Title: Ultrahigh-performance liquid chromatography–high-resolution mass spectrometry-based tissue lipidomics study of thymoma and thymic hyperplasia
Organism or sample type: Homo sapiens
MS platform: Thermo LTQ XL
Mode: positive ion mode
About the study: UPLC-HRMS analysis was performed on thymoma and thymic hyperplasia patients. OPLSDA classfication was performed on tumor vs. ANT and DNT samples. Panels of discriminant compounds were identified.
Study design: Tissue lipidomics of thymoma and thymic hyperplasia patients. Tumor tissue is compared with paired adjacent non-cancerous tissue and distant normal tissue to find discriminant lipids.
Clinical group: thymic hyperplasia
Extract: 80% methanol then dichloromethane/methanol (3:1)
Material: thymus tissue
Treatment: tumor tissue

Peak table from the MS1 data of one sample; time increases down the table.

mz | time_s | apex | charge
914.530 | 402 | 7.5e3 | -
618.379 | 402 | 7.3e3 | -
846.543 | 402 | 6.4e3 | -
168.461 | 402 | 6.4e3 | -
759.920 | 402 | 6.1e3 | -
878.574 | 402 | 6.1e3 | -
760.808 | 402 | 5.8e3 | -
820.586 | 402 | 5.1e3 | -
771.064 | 402 | 5.1e3 | -
758.478 | 403 | 3.8e4 | 1
283.742 | 403 | 3.6e4 | -
189.896 | 403 | 1.7e4 | -
429.432 | 403 | 1.3e4 | -
800.105 | 403 | 1.1e4 | -
966.216 | 403 | 1.1e4 | -
758.223 | 403 | 1.1e4 | -
717.590 | 403 | 1.1e4 | 1
1156.319 | 403 | 1.0e4 | -
783.067 | 403 | 9.8e3 | -
785.548 | 403 | 7.7e3 | -
752.542 | 403 | 6.3e3 | -
283.450 | 403 | 6.2e3 | -
782.523 | 403 | 6.0e3 | -
283.839 | 403 | 4.7e3 | -
758.689 | 404 | 3.1e4 | 1
198.155 | 404 | 2.7e4 | -
758.433 | 404 | 2.7e4 | -
874.536 | 404 | 1.9e4 | -
700.572 | 404 | 1.5e4 | -
273.494 | 404 | 9.5e3 | -
759.734 | 404 | 9.5e3 | -
758.902 | 404 | 9.4e3 | 2
690.507 | 404 | 8.7e3 | -
942.523 | 404 | 8.6e3 | -
788.595 | 404 | 8.1e3 | -
758.939 | 404 | 8.1e3 | -
1164.893 | 404 | 7.4e3 | -
758.179 | 404 | 6.7e3 | -
198.237 | 404 | 5.7e3 | -
198.075 | 404 | 5.7e3 | -
